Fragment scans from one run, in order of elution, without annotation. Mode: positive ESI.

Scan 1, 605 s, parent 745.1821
low abundance, 0-10%: 99.080; 115.075; 117.091; 175.134; 186.121; 232.115; 233.174; 351.230; 371.242; 380.751; 389.250; 409.269; 409.774; 438.292; 438.789; 447.289; 467.310; 467.813; 496.330; 496.830; 505.331; 525.353; 525.857; 554.363; 554.871; 563.377; 583.895; 612.418; 612.918; 621.415; 622.429; 679.463; 680.465; 737.506; 738.513. abundant, 40-100%: 745.183.

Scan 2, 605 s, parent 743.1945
less abundant, 10-40%: 99.081; 157.108; 186.124; 215.146; 244.168; 261.136; 302.203; 313.201; 371.241; 380.749; 438.786; 467.813; 554.379; 583.899; 661.455. abundant, 40-100%: 115.076; 117.092; 157.118; 175.132; 233.173; 351.226; 380.247; 389.254; 409.266; 409.767; 438.291; 447.291; 467.310; 496.332; 496.834; 505.336; 525.354; 563.377; 621.422; 679.458; 737.511.

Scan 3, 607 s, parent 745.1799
low abundance, 0-10%: 99.080; 115.075; 117.091; 157.105; 174.074; 175.132; 186.123; 215.146; 313.199; 351.226; 371.240; 380.247; 380.751; 389.252; 409.269; 409.768; 438.288; 438.788; 447.292; 467.307; 467.809; 496.329; 496.833; 505.333; 525.354; 525.853; 554.370; 554.877; 563.381; 583.392; 612.412; 621.419; 679.457; 737.504; 738.511. abundant, 40-100%: 745.182.

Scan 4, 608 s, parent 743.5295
less abundant, 10-40%: 99.079; 115.076; 157.102; 186.127; 203.095; 232.114; 273.187; 331.213; 380.247; 409.768; 438.786; 467.809; 496.825; 525.848; 553.361; 554.872; 583.390; 583.895; 621.415; 680.462; 738.504. abundant, 40-100%: 117.091; 175.134; 351.225; 389.250; 409.267; 438.289; 447.295; 467.310; 496.329; 505.332; 525.353; 554.374; 563.384; 679.458; 737.501.

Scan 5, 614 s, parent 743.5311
less abundant, 10-40%: 87.046; 99.082; 157.124; 186.126; 232.109; 233.173; 313.196; 351.229; 380.746; 409.768; 438.787; 467.813; 506.337; 554.371; 583.400; 612.410; 621.421; 622.423; 737.500; 738.501; 739.508. abundant, 40-100%: 117.091; 157.103; 175.133; 380.245; 389.248; 409.264; 438.290; 447.291; 467.310; 496.335; 496.833; 505.333; 525.358; 563.379; 679.466.

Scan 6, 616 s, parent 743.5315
less abundant, 10-40%: 115.076; 155.077; 157.104; 157.121; 232.115; 331.208; 371.238; 380.746; 389.251; 409.771; 438.793; 448.295; 496.824; 525.844; 583.396; 641.942; 738.501. abundant, 40-100%: 117.091; 175.132; 186.123; 233.176; 351.225; 380.244; 409.269; 438.287; 447.290; 467.310; 496.338; 505.335; 525.351; 554.371; 563.375; 621.425; 679.459; 680.451; 737.502.

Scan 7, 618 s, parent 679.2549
low abundance, 0-10%: 338.107; 367.141. less abundant, 10-40%: 366.140. abundant, 40-100%: 337.104; 365.135.

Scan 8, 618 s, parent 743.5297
less abundant, 10-40%: 99.080; 108.086; 115.075; 186.126; 247.832; 255.156; 351.225; 380.751; 409.767; 448.300; 497.325; 525.349; 554.376; 622.424; 737.502; 738.502. abundant, 40-100%: 117.090; 157.123; 175.133; 233.176; 371.242; 380.246; 389.254; 409.270; 438.287; 438.793; 447.291; 467.306; 467.810; 496.328; 496.834; 505.335; 525.854; 563.377; 621.416; 679.468.

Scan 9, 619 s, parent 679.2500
low abundance, 0-10%: 338.106; 367.145; 664.625. less abundant, 10-40%: 366.140. abundant, 40-100%: 337.105; 365.136.

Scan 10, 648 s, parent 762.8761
less abundant, 10-40%: 342.219; 389.249; 496.837; 577.514; 622.421; 713.409; 738.514. abundant, 40-100%: 99.081; 117.090; 155.080; 157.105; 157.122; 174.073; 175.130; 186.126; 193.773; 203.095; 232.112; 233.176; 244.165; 261.129; 290.159; 350.220; 380.248; 409.766; 438.286; 447.291; 467.304; 467.807; 496.324; 505.331; 525.350; 554.374; 563.374; 679.454; 737.498.

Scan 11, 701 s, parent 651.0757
low abundance, 0-10%: 133.977; 158.012; 184.027; 200.032; 212.057; 216.055; 226.075; 230.063; 251.258; 254.248; 256.097; 310.179; 338.105; 586.586; 604.584; 630.503. less abundant, 10-40%: 202.035; 214.039; 237.239; 250.252; 252.268; 265.270; 282.278; 651.075. abundant, 40-100%: 236.236; 264.269; 337.105.

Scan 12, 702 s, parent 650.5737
low abundance, 0-10%: 95.086; 181.050; 184.027; 202.013; 202.040; 214.036; 216.031; 224.242; 226.074; 228.057; 230.068; 232.064; 237.112; 240.093; 252.273; 254.248; 264.227; 266.273; 268.263; 282.135; 282.278; 283.282; 338.106; 450.316; 586.602; 604.608; 630.516; 631.524; 632.506. less abundant, 10-40%: 237.239; 250.252; 265.270; 337.107; 650.575. abundant, 40-100%: 236.236; 264.270.

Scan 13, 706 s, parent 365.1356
less abundant, 10-40%: 243.098. abundant, 40-100%: 365.135.

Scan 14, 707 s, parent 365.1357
low abundance, 0-10%: 243.096. abundant, 40-100%: 365.134.

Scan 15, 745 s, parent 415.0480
low abundance, 0-10%: 150.061; 168.997; 195.010; 212.983; 220.987; 265.018. less abundant, 10-40%: 105.034; 150.985; 239.001; 283.026. abundant, 40-100%: 149.059.

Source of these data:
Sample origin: Homo sapiens
MS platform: maXis
Preparation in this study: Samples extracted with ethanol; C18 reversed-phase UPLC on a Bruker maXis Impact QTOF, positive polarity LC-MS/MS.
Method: C18 RP-UPLC maXis Impact positive mode
Clinical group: healthy late preterm infant
Material: feces
Keywords: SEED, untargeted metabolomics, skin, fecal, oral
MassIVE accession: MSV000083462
